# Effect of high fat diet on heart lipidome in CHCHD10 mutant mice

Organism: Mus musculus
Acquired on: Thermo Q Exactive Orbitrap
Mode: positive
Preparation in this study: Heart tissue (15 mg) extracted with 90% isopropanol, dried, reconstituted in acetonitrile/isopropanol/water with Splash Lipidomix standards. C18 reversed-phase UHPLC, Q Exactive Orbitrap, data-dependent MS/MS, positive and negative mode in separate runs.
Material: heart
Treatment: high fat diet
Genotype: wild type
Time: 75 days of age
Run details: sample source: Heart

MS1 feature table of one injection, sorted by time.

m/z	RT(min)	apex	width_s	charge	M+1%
486.3453	6.53	4.8e6	9	-	-
988.6322	6.53	2.9e6	8	1	49
336.3253	6.53	1.9e6	12	1	23
346.3326	6.53	1.3e6	8	1	19
1001.6521	6.53	8.8e5	8	1	74
1010.6143	6.53	8.2e5	8	1	48
1023.6356	6.53	8.0e5	7	1	62
376.3178	6.53	5.5e5	10	1	34
1004.6033	6.53	4.4e5	6	1	65
642.4774	6.53	4.2e5	8	-	-
319.2991	6.53	3.9e5	10	-	-
959.6065	6.54	5.5e6	6	1	51
510.3547	6.54	3.8e6	10	1	31
518.2646	6.54	3.0e6	8	1	28
462.2970	6.54	2.3e6	8	1	24
981.5874	6.54	1.9e6	7	1	40
586.3262	6.54	9.7e5	8	1	31
506.3235	6.54	8.4e5	8	-	-
965.6449	6.54	6.4e5	7	-	-
468.3888	6.54	5.1e5	14	1	26
1003.5688	6.54	4.4e5	7	-	-
1049.6521	6.54	3.2e5	6	-	-
1028.6704	6.54	3.0e5	8	1	59
339.2887	6.56	1.5e6	9	1	30
524.2715	6.56	1.2e6	13	-	-
546.3569	6.56	4.9e5	9	-	-
981.6295	6.58	8.1e5	6	1	37
1087.6780	6.58	7.1e5	7	1	51
959.6444	6.58	6.6e5	3	1	48
810.5990	6.58	4.0e5	5	1	81
975.6789	6.58	3.9e5	5	1	71
702.5349	6.58	3.2e5	22	1	40
518.3001	6.60	2.9e6	8	1	27
1080.6339	6.60	1.5e6	7	1	46
1102.6147	6.60	1.4e6	7	1	47
1109.6600	6.60	7.3e5	7	1	51
574.3861	6.60	5.1e5	8	1	42
533.3611	6.60	4.2e5	8	1	42
1124.5953	6.60	3.2e5	8	1	76
600.3496	6.60	3.2e5	7	-	-
